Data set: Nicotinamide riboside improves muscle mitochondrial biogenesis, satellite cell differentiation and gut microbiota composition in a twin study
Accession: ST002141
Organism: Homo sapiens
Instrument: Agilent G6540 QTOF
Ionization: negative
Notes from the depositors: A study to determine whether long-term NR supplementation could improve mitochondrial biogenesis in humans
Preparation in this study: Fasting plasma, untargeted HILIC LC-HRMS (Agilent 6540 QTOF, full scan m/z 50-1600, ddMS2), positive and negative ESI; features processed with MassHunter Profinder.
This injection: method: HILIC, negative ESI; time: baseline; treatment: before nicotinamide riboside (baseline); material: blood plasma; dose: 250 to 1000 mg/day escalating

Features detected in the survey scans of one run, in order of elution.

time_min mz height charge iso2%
11.91 751.004 1.3e3 - -
11.91 588.996 1.2e3 - -
11.91 773.005 1.1e3 - -
11.91 717.004 1.1e3 - -
11.91 342.990 1.1e3 - -
11.91 795.000 9.4e2 - -
11.91 282.994 9.4e2 - -
11.91 735.010 9.3e2 - -
11.91 829.006 8.8e2 - -
11.91 883.004 8.2e2 - -
11.91 200.998 8.1e2 - -
11.92 514.994 1.3e3 - -
11.92 252.990 8.9e2 - -
11.92 929.002 8.2e2 - -
11.93 526.995 1.2e3 - -
11.93 817.006 1.2e3 - -
11.93 647.008 1.1e3 - -
11.93 336.992 1.1e3 - -
11.93 969.007 8.4e2 - -
11.94 500.991 1.3e3 - -
11.94 510.996 1.2e3 - -
11.94 330.995 1.1e3 - -
11.94 598.996 1.1e3 - -
11.94 799.003 1.1e3 - -
11.94 860.997 9.3e2 - -
11.94 302.995 9.0e2 - -
11.95 366.990 1.1e3 - -
11.95 825.007 9.9e2 - -
11.95 929.016 9.4e2 - -
11.95 863.010 9.3e2 - -
11.95 1007.002 9.2e2 - -
11.96 552.997 1.2e3 - -
11.96 312.993 1.2e3 - -
11.96 426.994 1.2e3 - -
11.97 496.999 1.3e3 - -
11.97 561.000 1.3e3 - -
11.97 633.002 1.2e3 - -
11.97 614.994 1.1e3 - -
11.97 698.999 1.0e3 - -
11.97 807.004 9.8e2 - -
11.97 766.997 8.6e2 - -
11.98 280.988 1.3e3 - -
11.98 669.004 1.3e3 - -
11.98 476.998 1.1e3 - -
11.98 789.012 8.2e2 - -
11.99 364.990 1.2e3 - -
11.99 727.000 1.2e3 - -
11.99 524.991 1.2e3 - -
11.99 320.997 1.1e3 - -
11.99 1035.003 9.4e2 - -
11.99 897.004 8.1e2 - -
12.00 587.000 1.2e3 - -
12.00 679.003 1.1e3 - -
12.00 729.002 1.1e3 - -
12.01 607.000 1.2e3 - -
12.01 452.994 1.1e3 - -
12.01 384.999 1.1e3 - -
12.01 608.997 1.1e3 - -
12.01 853.006 1.0e3 - -
12.01 624.997 9.7e2 - -
12.01 893.006 9.7e2 - -
12.01 742.998 9.5e2 - -
12.02 577.000 1.2e3 - -
12.02 627.007 1.1e3 - -
12.02 657.001 1.0e3 - -
12.03 294.988 1.3e3 - -
12.03 589.001 1.2e3 - -
12.03 256.990 1.2e3 - -
12.03 641.000 1.1e3 - -
12.03 720.997 1.1e3 - -
12.04 532.998 1.3e3 - -
12.04 302.993 1.1e3 - -
12.04 711.010 1.0e3 - -
12.04 865.010 9.0e2 - -
12.04 820.999 8.4e2 - -
12.04 943.015 8.3e2 - -
12.04 829.006 8.3e2 - -
12.05 537.003 1.3e3 - -
12.05 439.000 1.2e3 - -
12.05 288.996 1.2e3 - -
12.05 627.000 1.1e3 - -
12.05 795.008 9.3e2 - -
12.05 716.995 8.4e2 - -
12.05 823.011 8.3e2 - -
12.06 342.994 1.2e3 - -
12.06 629.004 1.1e3 - -
12.06 291.000 9.2e2 - -
12.06 887.013 8.2e2 - -
12.07 707.003 1.1e3 - -
12.07 590.997 1.1e3 - -
12.07 638.998 1.0e3 - -
12.07 698.997 9.9e2 - -
12.07 727.010 8.9e2 - -
12.07 844.994 8.6e2 - -
12.07 756.995 8.2e2 - -
12.08 690.995 1.3e3 - -
12.08 623.000 1.2e3 - -
12.08 538.996 1.2e3 - -
12.08 446.997 1.2e3 - -
12.08 709.001 1.1e3 - -
12.08 845.004 9.4e2 - -
12.08 874.999 9.0e2 - -
12.09 747.001 1.2e3 - -
12.09 609.006 1.1e3 - -
12.09 650.999 1.1e3 - -
12.09 550.996 1.1e3 - -
12.09 743.005 9.8e2 - -
12.09 310.994 8.4e2 - -
12.10 499.002 1.1e3 - -
12.10 699.006 1.1e3 - -
12.10 182.989 9.9e2 - -
12.10 883.015 9.0e2 - -
12.11 304.996 1.1e3 - -
12.11 865.000 8.4e2 - -
12.11 693.012 8.2e2 - -
12.12 286.990 1.2e3 - -
12.12 536.997 1.2e3 - -
12.12 496.994 9.8e2 - -
12.12 1011.012 8.7e2 - -
12.13 450.998 1.2e3 - -
12.13 444.996 1.2e3 - -
12.13 365.000 1.1e3 - -
12.13 793.005 1.1e3 - -
12.13 989.016 9.4e2 - -
12.14 632.994 1.1e3 - -
12.15 869.005 1.1e3 - -
12.15 823.008 1.1e3 - -
12.15 242.988 1.0e3 - -
12.15 292.987 1.0e3 - -
12.15 258.998 1.0e3 - -
12.15 789.010 8.5e2 - -
12.15 811.007 8.5e2 - -
12.15 961.007 8.2e2 - -
12.16 683.003 1.2e3 - -
12.16 711.000 1.1e3 - -
12.16 849.006 1.1e3 - -
12.16 292.990 1.0e3 - -
12.16 497.000 1.0e3 - -
12.16 223.000 8.1e2 - -
12.17 460.994 1.2e3 - -
12.17 518.993 1.1e3 - -
12.17 446.989 1.1e3 - -
12.17 787.004 1.0e3 - -
12.17 363.005 9.4e2 - -
12.18 652.998 1.2e3 - -
12.18 386.997 1.0e3 - -
12.18 674.998 9.8e2 - -
12.18 330.998 9.2e2 - -
12.18 815.000 9.1e2 - -
12.18 826.997 8.3e2 - -
12.19 813.007 1.3e3 - -
12.19 742.995 1.0e3 - -
12.19 753.007 9.8e2 - -
12.19 398.997 9.6e2 - -
12.19 693.004 8.6e2 - -
12.20 656.996 1.1e3 - -
12.20 875.013 1.1e3 - -
12.20 690.999 8.8e2 - -
12.20 290.998 8.5e2 - -
12.21 468.990 1.3e3 - -
12.21 617.000 1.2e3 - -
12.21 320.995 1.2e3 - -
12.21 590.994 1.1e3 - -
12.21 819.004 9.2e2 - -
12.22 903.001 1.1e3 - -
12.22 444.999 1.0e3 - -
12.23 346.995 1.3e3 - -
12.23 643.001 1.2e3 - -
12.23 669.000 1.2e3 - -
12.23 286.992 1.2e3 - -
12.23 855.008 1.0e3 - -
12.23 627.003 1.0e3 - -
12.23 675.008 9.7e2 - -
12.24 634.993 1.2e3 - -
12.24 476.994 1.2e3 - -
12.24 570.996 1.1e3 - -
12.24 841.007 1.1e3 - -
12.24 629.007 1.1e3 - -
12.24 614.994 1.0e3 - -
12.24 282.994 9.6e2 - -
12.24 272.996 8.4e2 - -
12.25 354.996 1.3e3 - -
12.25 756.997 9.2e2 - -
12.25 246.999 8.3e2 - -
12.26 410.993 1.3e3 - -
12.26 695.001 1.2e3 - -
12.26 861.003 9.2e2 - -
12.26 919.007 8.3e2 - -
12.26 901.011 8.2e2 - -
12.26 260.996 8.2e2 - -
12.27 426.995 1.3e3 - -
12.27 578.999 1.2e3 - -
12.27 432.999 1.1e3 - -
12.27 526.994 1.1e3 - -
12.27 676.994 1.0e3 - -
12.27 817.004 9.4e2 - -
12.27 591.000 9.0e2 - -
12.28 692.996 1.2e3 - -
12.28 723.002 9.6e2 - -
12.28 641.003 8.9e2 - -
12.28 208.985 8.3e2 - -
12.29 438.997 1.2e3 - -
12.29 683.000 1.1e3 - -
12.29 312.989 1.1e3 - -
12.29 664.993 1.1e3 - -
12.29 316.992 1.1e3 - -
12.29 876.997 1.0e3 - -
12.29 246.982 1.0e3 - -
12.29 362.998 8.6e2 - -
12.30 292.988 1.3e3 - -
12.30 626.997 1.1e3 - -
12.30 304.993 1.0e3 - -
12.30 224.997 9.7e2 - -
12.31 364.992 1.2e3 - -
12.31 867.003 1.2e3 - -
12.31 875.014 9.8e2 - -
12.31 997.010 8.4e2 - -
12.32 646.996 1.3e3 - -
12.32 302.990 1.1e3 - -
12.32 250.991 9.0e2 - -
12.33 366.997 1.3e3 - -
12.33 798.994 8.8e2 - -
12.33 853.017 8.8e2 - -
12.34 256.986 1.2e3 - -
12.34 442.994 1.2e3 - -
12.35 642.995 1.3e3 - -
12.35 615.001 1.2e3 - -
12.35 280.989 1.1e3 - -
12.35 649.005 1.0e3 - -
12.35 771.012 9.8e2 - -
12.35 286.988 9.1e2 - -
12.36 713.001 1.2e3 - -
12.36 503.002 1.1e3 - -
12.36 829.009 8.8e2 - -
12.36 252.989 8.2e2 - -
12.37 352.994 1.3e3 - -
12.37 284.996 1.1e3 - -
12.37 877.005 9.8e2 - -
12.37 775.001 9.0e2 - -
12.37 312.995 9.0e2 - -
12.37 949.013 8.3e2 - -
12.37 288.994 8.1e2 - -
12.38 547.003 1.2e3 - -
12.38 330.996 1.1e3 - -
12.38 318.992 1.1e3 - -
12.38 729.004 1.0e3 - -
12.38 348.993 9.8e2 - -
12.38 364.999 9.0e2 - -
12.38 747.013 8.3e2 - -
12.39 697.006 1.0e3 - -
12.40 660.995 1.1e3 - -
12.40 919.015 9.6e2 - -
12.40 290.994 9.3e2 - -
12.41 661.007 9.4e2 - -
12.43 256.990 1.1e3 - -
12.43 250.995 1.1e3 - -
12.45 727.000 1.2e3 - -
12.45 619.006 1.2e3 - -
